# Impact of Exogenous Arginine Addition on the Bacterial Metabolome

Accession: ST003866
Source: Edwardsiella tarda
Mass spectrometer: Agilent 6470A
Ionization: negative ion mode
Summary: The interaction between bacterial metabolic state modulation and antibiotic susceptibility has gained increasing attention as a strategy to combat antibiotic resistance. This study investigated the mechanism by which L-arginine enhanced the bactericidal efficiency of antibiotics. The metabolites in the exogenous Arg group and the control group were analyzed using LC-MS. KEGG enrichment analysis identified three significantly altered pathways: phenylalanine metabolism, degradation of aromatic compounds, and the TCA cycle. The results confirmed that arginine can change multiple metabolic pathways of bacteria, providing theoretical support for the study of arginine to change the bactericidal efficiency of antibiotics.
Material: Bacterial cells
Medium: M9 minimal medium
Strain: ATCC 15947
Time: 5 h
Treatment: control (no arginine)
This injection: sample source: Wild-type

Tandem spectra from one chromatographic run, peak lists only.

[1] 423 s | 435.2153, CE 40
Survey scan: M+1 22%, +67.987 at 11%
# mz	Relative intensity
78.9578	0.11
110.9840	0.09
167.0105	0.10
185.0212	0.05
267.1967	1.00
267.2327	0.51
268.2001	0.03

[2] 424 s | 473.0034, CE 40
# mz	Relative intensity
152.9953	0.36
200.8806	0.47
221.8535	0.77
227.2013	1.00
328.9845	0.51
364.9855	0.52
392.9820	0.57
412.9877	0.61
432.9935	0.74
452.9946	0.71

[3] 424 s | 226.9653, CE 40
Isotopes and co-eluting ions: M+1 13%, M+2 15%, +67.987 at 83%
# mz	Relative intensity
86.9927	0.11
102.9875	0.12
114.9873	0.16
130.9826	0.83
140.9947	0.08
142.9916	0.18
158.9775	1.00
162.9979	0.16
178.9917	0.20
206.9867	0.14

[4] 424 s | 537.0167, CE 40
# mz	Relative intensity
78.9578	0.87
112.9843	1.00
302.9845	0.47
352.9843	0.91
372.9921	0.92
392.9969	0.47
436.9837	0.49
476.9890	0.85
496.9922	0.50
516.9999	0.45

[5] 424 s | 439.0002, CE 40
# mz	Relative intensity
78.9577	0.08
155.1068	0.07
251.2012	0.06
252.2043	0.12
269.2119	0.39
270.2154	1.00
271.2180	0.29
338.9890	0.06
378.9882	0.06
398.9945	0.08

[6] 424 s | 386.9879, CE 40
# mz	Relative intensity
112.9842	0.15
136.8931	0.15
202.9917	0.12
219.0354	0.57
222.9964	0.14
316.9836	0.11
326.9830	0.32
346.9878	0.35
366.9789	0.66
386.9843	1.00

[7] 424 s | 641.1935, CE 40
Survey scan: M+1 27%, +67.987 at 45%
# mz	Relative intensity
78.9577	0.15
112.9844	0.31
148.0051	0.08
152.9950	0.13
164.9261	0.12
251.2022	0.11
269.2119	1.00
437.2307	0.61
497.3580	0.09
505.2150	0.18

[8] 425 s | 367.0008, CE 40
# mz	Relative intensity
78.9577	0.19
178.9915	0.21
218.0719	1.00
218.0974	0.27
240.9878	0.22
278.9857	0.23
286.9918	0.18
306.9818	0.41
326.9843	0.94
346.9914	0.77

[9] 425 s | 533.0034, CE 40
# mz	Relative intensity
78.9577	0.20
167.0108	0.14
267.1974	0.10
267.2339	0.12
295.2634	0.33
296.2674	1.00
297.2719	0.11
464.2868	0.76
465.2922	0.20
533.0096	0.12

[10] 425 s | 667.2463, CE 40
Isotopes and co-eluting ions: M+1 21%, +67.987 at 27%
# mz	Relative intensity
78.9580	0.13
110.9848	0.06
112.9844	0.20
167.0106	0.14
185.0216	0.05
218.2494	0.48
295.2636	1.00
463.2812	0.43
531.2709	0.21

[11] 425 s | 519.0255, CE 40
# mz	Relative intensity
78.9579	0.35
134.0460	0.87
219.9014	0.57
248.0970	0.13
283.2639	1.00
314.9869	0.29
354.9999	0.16
438.9909	0.19
451.2841	0.45
458.9925	0.16

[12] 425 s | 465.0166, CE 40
# mz	Relative intensity
78.9577	0.18
110.9839	0.11
167.0104	0.10
267.1962	0.08
267.2327	0.07
268.2004	0.04
269.2120	0.11
295.2638	0.31
296.2673	1.00
297.2701	0.21

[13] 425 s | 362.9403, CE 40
# mz	Relative intensity
114.9871	0.16
130.9823	0.40
158.9772	1.00
226.9654	0.32
266.9861	0.12
282.9993	0.13
302.9843	0.63
314.9860	0.13
322.9912	0.44
342.9810	0.41

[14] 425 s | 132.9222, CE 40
# mz	Relative intensity
100.9324	0.04
115.9195	1.00
116.9194	0.08
117.9173	0.05
132.9223	0.10

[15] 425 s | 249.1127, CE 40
# mz	Relative intensity
112.9845	1.00
234.0893	0.03
249.1129	0.41

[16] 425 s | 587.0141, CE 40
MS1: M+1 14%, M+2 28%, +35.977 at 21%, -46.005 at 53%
# mz	Relative intensity
78.9576	0.22
152.9948	0.20
219.0540	1.00
283.2630	0.31
352.9832	0.20
402.9755	0.18
422.9859	0.31
463.0046	0.21
527.0027	0.19
566.9957	0.15

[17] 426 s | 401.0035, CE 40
# mz	Relative intensity
112.9846	0.41
228.9879	0.34
264.9892	0.30
290.9855	0.37
300.9912	0.32
320.9986	0.38
340.9791	1.00
352.9855	0.46
360.9929	0.64
380.9844	0.89

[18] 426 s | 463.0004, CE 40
# mz	Relative intensity
78.9578	0.09
110.9840	0.07
167.0105	0.09
295.2641	1.00

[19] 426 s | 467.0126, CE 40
# mz	Relative intensity
78.9578	0.09
140.0111	0.03
171.1020	0.04
214.0479	0.04
251.2011	0.11
269.2121	1.00
270.2155	0.30
296.2680	0.03
426.9869	0.03
446.9964	0.04

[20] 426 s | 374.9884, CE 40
# mz	Relative intensity
102.9555	1.00
112.9841	0.24
222.2356	0.19
238.9298	0.18
240.9895	0.13
306.9802	0.13
314.9835	0.34
334.9910	0.32
354.9807	0.42
374.9921	0.87

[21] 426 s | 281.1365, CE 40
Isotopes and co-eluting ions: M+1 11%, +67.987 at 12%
# mz	Relative intensity
59.0126	0.68
96.9592	0.07
108.9895	0.04
194.9866	0.04
213.1491	1.00
214.1522	0.04
232.9834	0.04
240.9882	0.22
260.9990	0.12
281.1396	0.29

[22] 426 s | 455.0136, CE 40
# mz	Relative intensity
78.9577	0.51
110.9841	0.30
218.8903	0.45
218.9175	0.31
267.1968	0.42
268.2000	1.00
287.2235	0.27
326.9870	0.26
414.9844	0.59
434.9955	0.38

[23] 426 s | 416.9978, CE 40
# mz	Relative intensity
213.1489	0.15
217.8345	1.00
228.9884	0.15
281.1370	0.16
288.9888	0.18
290.9859	0.28
336.9900	0.14
356.9857	0.34
376.9810	0.50
396.9878	0.49

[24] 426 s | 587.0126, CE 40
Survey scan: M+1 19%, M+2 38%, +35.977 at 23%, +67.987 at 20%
# mz	Relative intensity
78.9578	0.38
112.9844	0.24
152.9950	0.19
219.7632	1.00
283.2661	0.22
352.9843	0.26
402.9825	0.45
442.9924	0.26
463.0023	0.25
587.0147	0.29

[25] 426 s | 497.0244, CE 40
# mz	Relative intensity
78.9578	0.15
219.0709	0.63
269.2123	1.00
284.9727	0.18
332.9972	0.17
356.9958	0.14
390.9826	0.16
416.9859	0.15
456.9903	0.15
476.9893	0.16

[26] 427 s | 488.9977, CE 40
# mz	Relative intensity
78.9582	0.28
148.9558	0.80
253.2169	0.88
368.9932	0.27
388.9873	0.33
421.2379	0.57
428.9896	0.65
448.9889	0.42
468.9949	0.64
488.9933	1.00

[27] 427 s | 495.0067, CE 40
# mz	Relative intensity
112.9845	0.38
152.9951	0.27
218.9585	1.00
222.9612	0.23
267.2331	0.53
269.2118	0.39
414.9809	0.23
434.9882	0.29
454.9862	0.27
474.9915	0.26

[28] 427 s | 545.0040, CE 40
# mz	Relative intensity
68.9942	0.26
221.1175	0.80
222.1207	0.34
352.9842	0.28
376.9842	0.28
445.0020	0.30
464.9938	0.29
484.9915	0.43
524.9991	0.29
545.0051	1.00

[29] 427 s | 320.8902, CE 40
# mz	Relative intensity
92.9945	0.12
116.9273	1.00
173.0592	0.11
201.0552	0.23
240.9892	0.15
252.9893	0.25
254.9863	0.22
260.9951	0.12
280.9841	0.16
300.9928	0.20

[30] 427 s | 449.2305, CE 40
# mz	Relative intensity
78.9579	0.14
152.9948	0.18
281.2113	1.00
281.2486	0.67
300.9887	0.14
302.9858	0.13
368.9781	0.22
388.9888	0.32
408.9885	0.32
428.9818	0.36

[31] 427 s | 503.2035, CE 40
# mz	Relative intensity
78.9577	0.14
110.9840	0.08
167.0099	0.09
220.9203	0.15
267.1964	0.65
267.2328	1.00
422.9858	0.07
435.2100	0.21
435.2552	0.28
442.9926	0.07

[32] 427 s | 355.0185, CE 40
# mz	Relative intensity
190.9932	0.18
219.1161	1.00
228.9890	0.17
231.0041	0.22
247.0001	0.19
266.9869	0.34
274.9946	0.21
287.2221	0.26
314.9817	0.63
334.9921	0.66

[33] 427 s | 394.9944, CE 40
# mz	Relative intensity
78.9576	0.13
102.9473	0.13
146.9372	0.14
190.9274	0.14
219.1014	0.08
227.2010	1.00
334.9898	0.08
354.9894	0.10
374.9869	0.14
394.9897	0.21

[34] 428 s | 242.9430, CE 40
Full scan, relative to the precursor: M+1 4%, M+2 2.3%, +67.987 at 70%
# mz	Relative intensity
118.9650	0.19
146.9601	0.72
174.9552	1.00

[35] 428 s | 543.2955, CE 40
# mz	Relative intensity
59.0126	0.31
149.0952	0.09
177.1274	0.09
203.1057	0.05
221.1176	1.00
291.1605	0.11
326.9855	0.06
482.9889	0.07
523.0018	0.05
543.2957	0.91

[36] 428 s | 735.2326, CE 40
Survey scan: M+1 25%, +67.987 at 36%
# mz	Relative intensity
78.9578	0.18
112.9839	0.44
115.9190	0.07
167.0101	0.10
175.8434	0.07
217.9104	0.81
295.2634	1.00
463.2816	0.41
486.0362	0.07
531.2709	0.45

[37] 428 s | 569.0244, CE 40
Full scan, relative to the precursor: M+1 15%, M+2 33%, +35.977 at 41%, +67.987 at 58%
# mz	Relative intensity
78.9577	0.20
152.9946	0.25
217.9149	0.86
217.9419	1.00
364.9838	0.40
384.9897	0.34
404.9912	0.26
424.9969	0.19
468.9998	0.27
529.0052	0.19

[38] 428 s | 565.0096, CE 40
# mz	Relative intensity
78.9576	0.44
218.9237	1.00
243.0998	0.16
269.2122	0.22
352.9852	0.19
400.9789	0.14
497.2497	0.18
525.0020	0.18
545.0068	0.20
565.0082	0.41

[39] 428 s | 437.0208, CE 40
# mz	Relative intensity
78.9578	0.11
110.9840	0.08
155.1066	0.06
167.0105	0.08
171.1018	0.04
185.0211	0.04
251.2012	0.14
268.2366	0.03
269.2122	1.00

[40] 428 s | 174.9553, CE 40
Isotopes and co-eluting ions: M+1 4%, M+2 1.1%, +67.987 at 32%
# mz	Relative intensity
118.9650	0.35
146.9602	1.00
160.9757	0.05
174.9551	0.15

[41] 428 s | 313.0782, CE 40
# mz	Relative intensity
74.9895	0.28
91.0208	1.00
93.0001	0.08
174.9552	0.04
178.9920	0.04
220.1351	0.05
252.9884	0.15
264.9894	0.05
272.9977	0.14
292.9861	0.10

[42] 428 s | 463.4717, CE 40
# mz	Relative intensity
78.9578	0.10
110.9839	0.08
167.0105	0.10
295.2642	1.00
296.2672	0.06

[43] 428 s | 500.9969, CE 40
# mz	Relative intensity
276.9883	0.28
314.9859	0.32
328.9835	0.29
376.9849	0.40
400.9850	0.35
420.9868	0.32
440.9873	0.57
460.9895	0.31
480.9930	0.46
500.9933	1.00

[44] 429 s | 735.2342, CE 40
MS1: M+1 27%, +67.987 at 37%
# mz	Relative intensity
78.9576	0.17
110.9841	0.09
112.9843	0.47
167.0100	0.21
180.9726	0.08
295.2639	1.00
311.9810	0.06
463.2834	0.29
529.5882	0.07
531.2696	0.44

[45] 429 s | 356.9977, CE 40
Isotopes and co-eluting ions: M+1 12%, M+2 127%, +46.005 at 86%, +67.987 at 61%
# mz	Relative intensity
240.9887	0.45
266.9876	0.51
268.9815	0.28
276.9878	0.26
288.9910	0.47
290.9868	0.65
296.9940	0.67
316.9807	1.00
328.9842	0.33
336.9886	0.98

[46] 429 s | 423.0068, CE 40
# mz	Relative intensity
78.9578	0.53
152.9947	0.56
218.1337	0.42
218.1605	0.50
254.2195	0.65
255.2332	1.00
278.9855	0.20
362.9883	0.28
382.9929	0.33
402.9813	0.49

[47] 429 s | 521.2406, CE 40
# mz	Relative intensity
78.9577	0.12
112.9844	1.00
167.0097	0.08
180.9722	0.13
248.9600	0.40
267.1971	0.16
295.2638	0.28
316.9477	0.12
463.2833	0.10
521.2436	0.15

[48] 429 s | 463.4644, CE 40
# mz	Relative intensity
78.9578	0.10
110.9840	0.08
167.0105	0.11
295.2642	1.00
296.2674	0.05

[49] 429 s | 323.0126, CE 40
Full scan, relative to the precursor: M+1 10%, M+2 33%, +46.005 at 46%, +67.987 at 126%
# mz	Relative intensity
174.9547	0.23
178.9921	0.51
198.9976	0.34
214.9914	0.22
216.9889	0.33
219.0041	0.35
254.9865	0.24
262.9933	0.31
282.9787	0.48
302.9818	1.00

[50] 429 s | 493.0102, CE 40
# mz	Relative intensity
78.9577	0.23
152.9945	0.21
227.2007	0.18
267.2327	0.20
295.2276	1.00
344.9399	0.39
392.9829	0.13
412.9824	0.16
452.9917	0.26
472.9979	0.22

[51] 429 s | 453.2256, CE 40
# mz	Relative intensity
78.9578	0.22
110.9839	0.19
112.9843	1.00
167.0104	0.12
180.9722	0.17
183.1016	0.23
185.0216	0.10
218.1743	0.09
248.9601	0.29
267.1963	0.82

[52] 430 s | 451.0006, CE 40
# mz	Relative intensity
78.9579	0.04
253.2177	0.09
282.2513	0.05
283.2289	0.07
283.2635	1.00
314.9871	0.04
350.9880	0.04
390.9778	0.11
410.9862	0.05
430.9900	0.07

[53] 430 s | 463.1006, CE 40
# mz	Relative intensity
78.9578	0.10
110.9840	0.08
167.0104	0.10
295.2640	1.00

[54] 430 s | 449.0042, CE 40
# mz	Relative intensity
78.9579	0.23
218.7860	0.64
218.8125	0.36
281.2118	1.00
281.2485	0.81
340.9831	0.18
368.9859	0.26
388.9874	0.39
408.9902	0.49
428.9865	0.39

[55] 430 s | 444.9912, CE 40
# mz	Relative intensity
104.9523	0.39
240.9879	0.22
288.9916	0.21
324.9885	0.21
340.9825	0.21
364.9856	0.64
384.9859	0.32
404.9880	0.53
424.9962	0.55
444.9884	1.00

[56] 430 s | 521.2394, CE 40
# mz	Relative intensity
78.9578	0.11
112.9844	1.00
167.0109	0.10
180.9721	0.12
248.9599	0.42
267.1968	0.13
295.2635	0.40
316.9478	0.13
463.2831	0.10
521.2385	0.16

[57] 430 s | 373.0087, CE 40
# mz	Relative intensity
146.9600	0.40
174.9556	0.73
217.8972	1.00
217.9246	0.95
228.9888	0.42
248.9957	0.40
266.9877	0.48
304.9142	0.54
312.9907	0.45
352.9803	0.98

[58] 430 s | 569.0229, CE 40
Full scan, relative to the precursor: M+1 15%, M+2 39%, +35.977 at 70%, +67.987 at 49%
# mz	Relative intensity
218.0680	0.32
218.0942	1.00
314.9842	0.13
364.9846	0.32
400.9862	0.13
404.9918	0.14
408.9581	0.12
425.0032	0.20
442.1910	0.14
509.0051	0.14

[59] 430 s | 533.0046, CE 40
# mz	Relative intensity
78.9578	0.18
110.9838	0.13
167.0105	0.15
218.1916	0.11
295.2638	0.33
296.2675	1.00
297.2710	0.15
463.2848	0.05
464.2859	0.71
465.2879	0.21

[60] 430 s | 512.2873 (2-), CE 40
# mz	Relative intensity
78.9579	0.26
104.9520	0.11
152.9951	0.54
218.3974	0.71
267.2325	1.00
452.9849	0.13
493.0080	0.12
493.9827	0.12
512.2895	0.64
757.3473	0.11
